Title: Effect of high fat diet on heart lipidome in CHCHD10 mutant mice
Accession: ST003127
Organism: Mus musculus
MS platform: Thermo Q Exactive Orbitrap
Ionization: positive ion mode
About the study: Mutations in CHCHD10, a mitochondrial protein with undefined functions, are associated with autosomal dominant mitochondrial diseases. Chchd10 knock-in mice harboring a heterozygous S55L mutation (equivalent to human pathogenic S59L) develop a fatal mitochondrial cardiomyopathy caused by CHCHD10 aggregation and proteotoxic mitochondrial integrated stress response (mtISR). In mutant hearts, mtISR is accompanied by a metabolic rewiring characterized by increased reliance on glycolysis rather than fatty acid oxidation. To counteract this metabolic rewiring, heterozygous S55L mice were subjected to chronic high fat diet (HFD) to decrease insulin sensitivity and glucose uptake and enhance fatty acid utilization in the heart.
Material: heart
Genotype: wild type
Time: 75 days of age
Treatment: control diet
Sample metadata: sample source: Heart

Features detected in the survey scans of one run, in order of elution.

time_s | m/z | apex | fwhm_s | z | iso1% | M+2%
1228 | 712.5866 | 1.9e6 | 18 | 1 | 55 | -
1228 | 667.6701 | 1.8e6 | 9 | 1 | 42 | -
1228 | 653.6540 | 1.4e6 | 9 | 1 | 46 | -
1228 | 530.5297 | 1.2e6 | 8 | 1 | 33 | -
1228 | 624.6028 | 1.1e6 | 7 | 1 | 30 | 20
1228 | 652.5863 | 1.0e6 | 9 | 1 | 44 | -
1228 | 1132.0925 | 9.8e5 | 5 | 1 | 68 | -
1228 | 718.5441 | 4.1e5 | 7 | - | - | -
1230 | 593.5134 | 3.4e6 | 18 | 1 | 40 | 10
1230 | 550.6279 | 1.3e6 | 14 | 1 | 51 | -
1230 | 639.6361 | 5.6e5 | 6 | - | - | -
1230 | 810.6794 | 3.7e5 | 13 | - | - | -
1230 | 922.7671 | 3.2e5 | 16 | 1 | 61 | -
1230 | 684.4868 | 2.6e5 | 7 | - | - | -
1231 | 650.5345 | 1.7e6 | 14 | 1 | 44 | -
1231 | 822.6005 | 1.2e6 | 9 | 1 | 54 | -
1231 | 263.2366 | 4.7e5 | 11 | - | - | -
1231 | 948.7838 | 3.6e5 | 19 | - | - | -
1232 | 664.5884 | 3.1e6 | 9 | 1 | 46 | 15
1232 | 551.5502 | 2.1e6 | 9 | 1 | 38 | -
1232 | 726.4888 | 8.4e5 | 9 | 1 | 43 | -
1232 | 962.7854 | 6.9e5 | 7 | 1 | 76 | -
1232 | 652.6705 | 5.1e5 | 8 | - | - | -
1232 | 684.5789 | 4.8e5 | 19 | - | - | -
1232 | 753.6410 | 3.9e5 | 19 | - | - | -
1232 | 720.6480 | 2.5e5 | 8 | - | - | -
1233 | 826.6622 | 2.8e6 | 18 | 1 | 46 | -
1233 | 678.6023 | 1.4e6 | 11 | 1 | 47 | -
1233 | 828.6916 | 9.4e5 | 16 | - | - | -
1233 | 972.7344 | 8.7e5 | 11 | 1 | 61 | -
1233 | 994.7150 | 7.1e5 | 9 | 1 | 53 | -
1233 | 700.4728 | 6.8e5 | 8 | 1 | 46 | -
1233 | 709.4978 | 5.9e5 | 8 | 1 | 52 | -
1233 | 778.6525 | 5.8e5 | 9 | 1 | 39 | -
1233 | 692.6166 | 5.2e5 | 8 | - | - | -
1233 | 600.5709 | 5.1e5 | 11 | - | - | -
1233 | 920.7516 | 4.4e5 | 26 | 1 | 78 | -
1233 | 553.3895 | 3.9e5 | 35 | - | - | -
1233 | 710.5927 | 3.4e5 | 9 | - | - | -
1233 | 895.5749 | 2.9e5 | 12 | - | - | -
1233 | 703.4817 | 2.8e5 | 6 | - | - | -
1233 | 728.6000 | 2.5e5 | 9 | - | - | -
1234 | 1180.0904 | 7.7e5 | 7 | 1 | 78 | -
1234 | 699.4700 | 3.4e5 | 6 | - | - | -
1234 | 748.5797 | 2.7e5 | 8 | - | - | -
1235 | 807.6079 | 6.4e6 | 14 | - | - | -
1235 | 718.6097 | 2.0e6 | 12 | 1 | 49 | 11
1235 | 717.5423 | 7.3e5 | 14 | - | - | -
1235 | 679.6707 | 6.9e5 | 8 | 1 | 46 | -
1235 | 618.5814 | 6.5e5 | 7 | 1 | 51 | -
1235 | 724.6064 | 5.6e5 | 12 | - | - | -
1235 | 556.5447 | 4.2e5 | 5 | - | - | -
1235 | 699.5949 | 3.7e5 | 11 | - | - | -
1235 | 770.6425 | 3.6e5 | 7 | - | - | -
1235 | 850.5692 | 3.6e5 | 7 | - | - | -
1237 | 624.2357 | 4.0e6 | 9 | 1 | 54 | 42
1237 | 665.5110 | 3.6e6 | 7 | 1 | 40 | 20
1237 | 798.6002 | 3.0e6 | 9 | 1 | 53 | -
1237 | 828.5863 | 2.7e6 | 14 | 1 | 57 | -
1237 | 630.5214 | 1.5e6 | 7 | 1 | 47 | 25
1237 | 968.6994 | 1.0e6 | 6 | 1 | 75 | -
1237 | 744.6245 | 9.7e5 | 13 | 1 | 50 | -
1237 | 693.6855 | 7.5e5 | 8 | 1 | 57 | -
1237 | 719.5439 | 6.4e5 | 6 | - | - | -
1237 | 820.5822 | 5.6e5 | 7 | 1 | 56 | -
1237 | 682.4878 | 5.5e5 | 8 | - | - | -
1237 | 715.6741 | 5.3e5 | 13 | - | - | -
1237 | 650.6179 | 4.1e5 | 6 | - | - | -
1237 | 946.7684 | 3.9e5 | 20 | 1 | 87 | -
1238 | 691.5263 | 4.5e6 | 6 | 1 | 40 | 8
1238 | 824.6142 | 1.7e6 | 11 | - | - | -
1238 | 707.5004 | 1.3e6 | 7 | 1 | 57 | -
1238 | 920.6406 | 1.1e6 | 9 | 1 | 50 | -
1238 | 736.6080 | 3.9e5 | 11 | - | - | -
1239 | 854.6021 | 1.5e6 | 7 | 1 | 50 | -
1239 | 946.7176 | 1.4e6 | 9 | 1 | 55 | -
1239 | 864.6455 | 9.5e5 | 9 | 1 | 68 | -
1239 | 714.5876 | 8.9e5 | 21 | 1 | 55 | -
1239 | 912.6040 | 3.5e5 | 14 | - | - | -
1240 | 802.5720 | 4.2e6 | 12 | 1 | 59 | -
1240 | 644.5958 | 9.1e5 | 9 | 1 | 49 | -
1240 | 726.5398 | 5.3e5 | 7 | - | - | -
1241 | 704.5581 | 4.1e6 | 10 | 1 | 49 | -
1241 | 800.6512 | 3.3e6 | 7 | 1 | 57 | -
1241 | 836.1685 | 1.1e6 | 7 | - | - | -
1241 | 903.6542 | 9.2e5 | 10 | 1 | 67 | -
1241 | 747.6080 | 7.3e5 | 12 | - | - | -
1241 | 744.2062 | 7.2e5 | 6 | 1 | 58 | -
1241 | 831.6950 | 5.7e5 | 7 | - | - | -
1241 | 829.6952 | 5.0e5 | 13 | - | - | -
1241 | 626.5868 | 4.8e5 | 8 | - | - | -
1241 | 818.5454 | 4.7e5 | 6 | - | - | -
1242 | 812.6125 | 3.6e6 | 14 | - | - | -
1242 | 872.6359 | 1.6e6 | 13 | 1 | 46 | -
1242 | 876.6829 | 1.3e6 | 10 | 1 | 57 | -
1242 | 702.5660 | 7.2e5 | 10 | - | - | -
1242 | 1191.7791 | 7.1e5 | 25 | - | - | -
1242 | 1022.7494 | 7.0e5 | 7 | - | - | -
1242 | 832.6559 | 7.0e5 | 7 | - | - | -
1242 | 871.7354 | 5.3e5 | 6 | - | - | -
